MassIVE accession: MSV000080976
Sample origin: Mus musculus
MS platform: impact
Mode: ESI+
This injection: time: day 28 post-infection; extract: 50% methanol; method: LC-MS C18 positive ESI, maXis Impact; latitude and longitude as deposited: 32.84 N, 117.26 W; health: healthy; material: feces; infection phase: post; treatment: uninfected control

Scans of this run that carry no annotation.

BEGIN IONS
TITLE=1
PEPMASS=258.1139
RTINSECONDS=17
84.0867 227
86.1030 201
98.9887 251
104.1122 649
125.0046 999
129.0073 284
137.0509 133
147.0190 265
161.0330 173
184.0765 561
END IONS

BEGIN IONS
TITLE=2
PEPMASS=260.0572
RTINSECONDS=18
119.0234 368
129.0084 887
131.0228 365
142.0401 263
143.0239 525
147.0190 999
161.0337 379
173.0340 428
184.0762 277
190.9948 301
END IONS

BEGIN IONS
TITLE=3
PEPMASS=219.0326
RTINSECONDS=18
101.0136 647
113.0133 210
119.0242 999
129.0076 824
131.0233 309
137.0335 288
143.0237 344
147.0185 863
149.0333 161
161.0339 356
END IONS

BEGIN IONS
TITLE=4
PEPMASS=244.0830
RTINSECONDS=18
84.0869 279
112.0556 328
126.9785 210
162.9987 999
163.9995 279
172.9820 250
190.1087 286
190.9928 735
218.9888 442
220.9838 246
END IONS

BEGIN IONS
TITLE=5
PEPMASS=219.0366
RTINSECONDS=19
101.0135 640
111.0088 163
113.0132 186
119.0238 832
129.0079 834
131.0230 258
137.0348 247
143.0240 357
147.0186 999
161.0342 274
END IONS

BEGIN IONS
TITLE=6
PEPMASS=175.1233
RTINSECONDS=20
70.0717 999
84.9653 287
86.9980 138
113.0137 124
113.0753 236
119.0226 201
130.1018 162
131.0235 393
137.0324 106
159.0787 123
END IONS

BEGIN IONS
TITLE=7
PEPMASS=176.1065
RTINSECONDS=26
70.0712 999
84.9650 106
98.0662 57
113.0758 437
114.0622 79
116.0745 132
119.0263 47
131.0246 102
159.0799 93
173.0330 48
END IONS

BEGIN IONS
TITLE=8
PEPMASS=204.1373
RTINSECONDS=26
71.0663 78
84.0876 114
96.0533 77
137.0507 80
138.0589 85
158.1337 999
177.0306 199
182.9857 91
195.0379 267
204.1383 348
END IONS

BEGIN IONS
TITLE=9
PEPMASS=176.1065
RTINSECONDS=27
70.0712 999
84.0498 72
84.0869 68
113.0122 63
113.0761 513
116.0761 86
130.1011 109
131.0224 82
155.0215 65
159.0795 60
END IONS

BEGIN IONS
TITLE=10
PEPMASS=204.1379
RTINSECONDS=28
71.0558 128
84.0874 113
134.0839 144
138.0617 104
158.1333 999
177.0292 82
182.9840 258
195.0424 176
200.9916 65
204.1380 438
END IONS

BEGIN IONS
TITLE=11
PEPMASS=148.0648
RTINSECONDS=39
84.0497 821
84.0863 999
85.0898 97
86.9976 63
91.0591 98
95.0527 48
102.0595 86
103.0596 270
105.0488 89
130.0906 58
END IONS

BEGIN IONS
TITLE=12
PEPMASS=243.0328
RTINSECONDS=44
84.0864 90
116.0550 145
134.0639 243
162.0589 999
163.0617 117
172.0106 112
190.0199 135
208.0338 179
226.0423 153
236.0267 132
END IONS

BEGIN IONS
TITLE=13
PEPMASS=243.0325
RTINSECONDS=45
120.0848 95
134.0646 167
144.0493 124
162.0593 999
175.1240 87
190.0208 108
199.0462 90
208.0304 214
226.0412 112
236.0280 113
END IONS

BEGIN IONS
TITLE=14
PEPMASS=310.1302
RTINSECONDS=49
70.0702 108
120.0845 168
136.0804 154
146.0638 242
165.0591 107
201.9843 150
213.1272 449
219.9946 502
238.0046 999
256.0145 428
END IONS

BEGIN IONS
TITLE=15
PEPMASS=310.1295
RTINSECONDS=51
120.0843 312
123.0487 208
132.0851 132
136.0791 232
146.0640 271
165.0593 220
213.1267 588
219.9959 646
238.0049 999
256.0172 490
END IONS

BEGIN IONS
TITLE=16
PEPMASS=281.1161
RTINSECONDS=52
91.0596 97
103.0591 196
120.0855 999
121.0874 114
134.0651 99
136.0785 194
146.0629 87
151.1275 103
165.0597 95
235.1827 373
END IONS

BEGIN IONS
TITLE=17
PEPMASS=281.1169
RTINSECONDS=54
70.0722 79
84.0862 87
103.0601 116
107.0540 75
120.0853 999
134.0652 85
136.0802 99
151.1284 72
235.1501 75
235.1832 221
END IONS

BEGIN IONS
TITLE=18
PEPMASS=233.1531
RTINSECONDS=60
72.0885 167
74.0660 834
84.0869 219
86.1024 999
110.0748 178
132.1069 375
146.0643 206
158.0624 160
198.9337 270
216.9453 449
END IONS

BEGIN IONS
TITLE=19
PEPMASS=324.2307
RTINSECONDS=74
72.0872 121
132.0860 128
137.0646 796
153.1075 102
179.0739 137
222.0120 121
236.1321 999
237.1339 195
285.9959 143
307.2075 141
END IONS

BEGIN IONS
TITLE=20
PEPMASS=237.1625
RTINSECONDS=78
72.0856 53
107.0538 999
108.0553 41
121.0691 58
149.0649 68
168.9290 61
198.9352 53
216.9456 105
220.1365 207
234.9536 377
END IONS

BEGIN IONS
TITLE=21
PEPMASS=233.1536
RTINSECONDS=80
74.0652 193
84.0869 130
85.0346 170
86.1013 200
107.0541 999
110.0788 120
130.0702 140
185.0837 138
198.9349 293
216.9441 426
END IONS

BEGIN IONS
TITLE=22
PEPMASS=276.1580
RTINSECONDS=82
91.0594 59
116.0750 54
132.1068 65
136.0797 334
198.9337 98
216.9431 219
234.9551 999
235.9555 65
236.9536 70
252.9643 172
END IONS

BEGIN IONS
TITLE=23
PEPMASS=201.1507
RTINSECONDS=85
138.9677 106
140.9638 294
143.0071 75
156.9769 110
158.9751 345
168.9695 90
174.9869 328
176.9840 999
184.9722 256
194.9942 271
END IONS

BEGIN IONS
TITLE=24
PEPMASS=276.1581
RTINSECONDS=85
86.1019 71
110.0755 75
116.0729 82
119.0536 64
136.0798 364
198.9347 147
216.9437 147
234.9549 999
235.9535 97
252.9651 293
END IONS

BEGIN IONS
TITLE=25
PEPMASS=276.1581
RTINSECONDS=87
86.1021 96
116.0751 95
119.0553 74
132.1067 98
136.0809 260
198.9340 132
216.9451 248
234.9545 999
235.9554 134
252.9663 254
END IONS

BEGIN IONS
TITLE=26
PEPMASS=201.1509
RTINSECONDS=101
115.0591 288
118.0695 999
132.0854 462
143.0780 436
144.0851 380
146.0642 861
158.9745 328
174.9894 312
176.9850 628
194.9944 276
END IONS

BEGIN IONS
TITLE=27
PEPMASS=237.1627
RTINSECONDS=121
107.0533 183
121.0695 344
149.0647 251
169.9373 109
198.9337 164
213.0107 147
216.9450 228
220.1376 123
231.0205 171
234.9543 999
END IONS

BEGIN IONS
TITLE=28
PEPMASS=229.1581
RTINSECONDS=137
69.0763 57
70.0702 257
71.0730 26
72.0867 120
86.1022 556
116.0750 999
117.0779 42
123.0493 33
149.0648 62
200.9523 24
END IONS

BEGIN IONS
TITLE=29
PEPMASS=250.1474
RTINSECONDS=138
86.1029 155
110.0756 120
137.0639 999
138.0682 76
165.0568 82
175.1214 79
179.0726 74
223.0485 92
234.9554 374
239.0241 86
END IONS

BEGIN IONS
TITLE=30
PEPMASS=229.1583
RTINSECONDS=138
70.0715 340
72.0873 282
84.0868 32
86.1018 598
87.1031 28
116.0749 999
117.0787 47
123.0483 40
137.0644 28
149.0635 26
END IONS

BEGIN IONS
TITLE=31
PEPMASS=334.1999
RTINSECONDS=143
86.1014 298
102.0602 268
107.0544 217
110.0757 205
130.0906 999
132.1063 378
155.0859 240
173.0967 393
175.1131 248
291.0154 265
END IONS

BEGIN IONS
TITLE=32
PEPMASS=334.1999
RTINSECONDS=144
86.1012 150
102.0603 352
107.0540 280
130.0903 999
132.1063 189
136.0805 146
173.0968 184
175.1112 187
233.1525 205
291.0151 244
END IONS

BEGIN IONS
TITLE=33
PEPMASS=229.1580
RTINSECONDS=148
70.0714 336
72.0859 56
84.0868 25
86.1016 432
107.0542 24
116.0753 999
117.0794 37
123.0471 24
149.0652 29
163.0782 21
END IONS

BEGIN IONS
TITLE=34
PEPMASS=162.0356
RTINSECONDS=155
89.0436 341
106.0695 72
107.0537 83
116.0538 999
117.0603 103
119.0249 57
133.0568 92
134.0637 354
144.0481 721
145.0545 156
END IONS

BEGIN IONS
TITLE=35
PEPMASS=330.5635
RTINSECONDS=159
162.0590 999
163.0620 90
202.0213 79
210.0474 79
220.0316 95
238.0416 139
246.0104 70
256.0522 137
264.0208 176
282.0314 378
END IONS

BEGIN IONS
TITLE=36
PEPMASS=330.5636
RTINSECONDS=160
162.0591 999
163.0624 94
202.0213 84
210.0476 83
220.0317 98
238.0421 155
246.0106 73
256.0526 119
264.0212 172
282.0316 345
END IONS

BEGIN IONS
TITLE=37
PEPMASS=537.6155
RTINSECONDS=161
162.0591 999
163.0624 112
190.0535 345
208.0638 484
246.0113 81
264.0217 198
282.0317 495
453.0624 701
454.0656 171
471.0729 223
END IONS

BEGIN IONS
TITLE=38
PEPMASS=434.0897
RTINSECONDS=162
162.0592 587
163.0625 63
190.0532 105
208.0641 132
230.0458 999
231.0488 55
246.0108 55
264.0209 159
282.0315 329
283.0342 46
END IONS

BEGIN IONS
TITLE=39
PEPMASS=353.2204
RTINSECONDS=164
84.0852 180
162.0585 370
165.1063 851
231.1519 208
248.1805 395
249.1640 202
290.1881 208
294.1853 228
336.1932 999
353.2209 369
END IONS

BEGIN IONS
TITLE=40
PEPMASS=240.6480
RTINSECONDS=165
72.0854 64
84.0860 209
103.0590 261
114.0955 56
120.0854 999
121.0886 102
130.0916 177
147.1153 80
159.1168 190
162.0599 58
END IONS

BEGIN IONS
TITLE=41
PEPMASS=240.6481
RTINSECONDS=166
84.0858 297
86.1007 67
103.0597 291
110.0762 77
120.0853 999
121.0891 78
130.0900 234
147.1146 76
159.1169 122
162.0600 66
END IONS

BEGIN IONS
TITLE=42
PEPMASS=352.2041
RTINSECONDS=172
84.0866 263
86.1017 620
129.1068 600
136.0800 284
147.1155 237
156.1058 518
187.1482 718
201.1271 999
244.1326 225
261.1584 469
END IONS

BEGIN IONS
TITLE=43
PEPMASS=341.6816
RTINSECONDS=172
86.1016 238
110.0759 999
162.0595 395
167.0739 297
221.1057 85
252.1114 141
253.0973 111
267.1121 82
306.1219 152
324.1331 128
END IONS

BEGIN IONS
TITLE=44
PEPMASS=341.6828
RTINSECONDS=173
86.1018 265
110.0759 999
111.0781 76
156.0810 75
162.0587 259
167.0743 175
207.0898 72
221.1067 102
306.1226 113
324.1332 123
END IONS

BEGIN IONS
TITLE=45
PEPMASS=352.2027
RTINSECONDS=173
84.0859 362
86.1015 999
129.1059 696
136.0798 391
141.1087 349
156.1059 495
182.0866 414
187.1487 530
201.1278 985
215.1426 565
END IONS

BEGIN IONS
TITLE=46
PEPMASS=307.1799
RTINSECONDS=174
70.0716 999
86.1021 120
110.0760 206
112.0915 868
120.0858 138
128.0742 149
137.0651 417
203.0380 124
221.0477 157
307.1793 196
END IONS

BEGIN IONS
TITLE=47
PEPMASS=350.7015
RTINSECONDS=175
86.1015 323
129.1077 510
132.0495 607
136.0797 329
147.1173 341
201.1271 373
244.1117 524
248.1447 756
330.1230 999
348.1307 688
END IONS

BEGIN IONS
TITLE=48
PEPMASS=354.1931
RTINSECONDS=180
84.0865 116
86.1016 220
120.0856 999
121.0887 133
129.1066 148
130.0907 200
146.0648 128
147.1171 223
230.0803 124
308.1999 198
END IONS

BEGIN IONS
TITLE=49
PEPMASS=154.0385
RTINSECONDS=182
104.0550 154
117.0611 102
128.0544 978
129.0608 999
130.0688 385
132.0485 591
133.0561 130
144.0488 104
145.0576 92
146.0639 569
END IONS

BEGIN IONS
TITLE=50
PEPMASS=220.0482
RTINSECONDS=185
107.0542 126
118.0699 56
128.0542 493
132.0503 109
146.0642 999
147.0687 52
162.0590 87
184.0114 113
202.0212 333
204.0367 75
END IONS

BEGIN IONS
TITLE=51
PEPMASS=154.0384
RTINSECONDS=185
102.0499 122
104.0541 106
105.0493 82
128.0541 733
129.0613 999
130.0687 338
132.0483 550
133.0546 91
144.0493 117
146.0650 416
END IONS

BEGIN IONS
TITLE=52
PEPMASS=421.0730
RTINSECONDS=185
146.0646 176
214.0501 162
220.0313 149
230.0175 204
230.0451 167
240.0572 180
248.0267 590
266.0371 999
267.0402 157
284.0467 153
END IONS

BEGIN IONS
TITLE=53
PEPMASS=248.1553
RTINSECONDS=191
84.0864 117
91.0595 88
107.0539 134
112.1167 197
113.0753 110
131.0541 103
155.1223 591
210.0708 147
225.0946 999
226.0974 131
END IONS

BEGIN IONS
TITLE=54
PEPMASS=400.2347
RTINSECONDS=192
84.0874 306
86.1018 441
120.0854 666
129.1069 999
136.0805 268
147.1174 253
187.1123 257
201.1276 540
215.1433 531
240.1371 411
END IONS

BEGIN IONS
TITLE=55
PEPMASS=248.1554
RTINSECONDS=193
84.0861 125
91.0593 96
107.0537 103
112.1167 216
113.0756 111
131.0539 107
155.1221 606
210.0710 147
225.0942 999
226.0974 140
END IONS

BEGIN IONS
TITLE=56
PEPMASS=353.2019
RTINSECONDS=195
84.0868 450
120.0849 999
130.0919 399
143.1222 759
147.1171 434
149.0641 375
155.0849 418
171.1169 380
223.0313 455
241.0406 500
END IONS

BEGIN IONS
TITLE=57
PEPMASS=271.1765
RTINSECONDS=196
84.0864 175
107.0539 999
112.1169 350
121.0694 151
135.0488 155
150.0717 466
155.1222 459
163.0791 188
165.0953 194
191.0735 399
END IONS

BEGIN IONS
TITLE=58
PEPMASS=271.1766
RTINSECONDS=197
84.0865 198
107.0540 999
112.1168 393
113.0757 129
135.0480 144
150.0723 559
155.1225 466
163.0794 231
165.0955 222
191.0739 380
END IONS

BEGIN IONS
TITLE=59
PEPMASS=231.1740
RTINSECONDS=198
72.0872 999
84.0861 49
86.1025 225
91.0612 52
105.0750 69
113.0724 57
121.0702 39
132.1047 136
155.1217 39
223.0267 37
END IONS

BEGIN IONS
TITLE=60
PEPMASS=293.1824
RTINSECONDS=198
107.0536 822
114.1072 420
120.0852 265
131.1339 635
205.0208 590
219.0697 347
223.0317 999
223.0782 363
241.0417 921
255.1047 922
END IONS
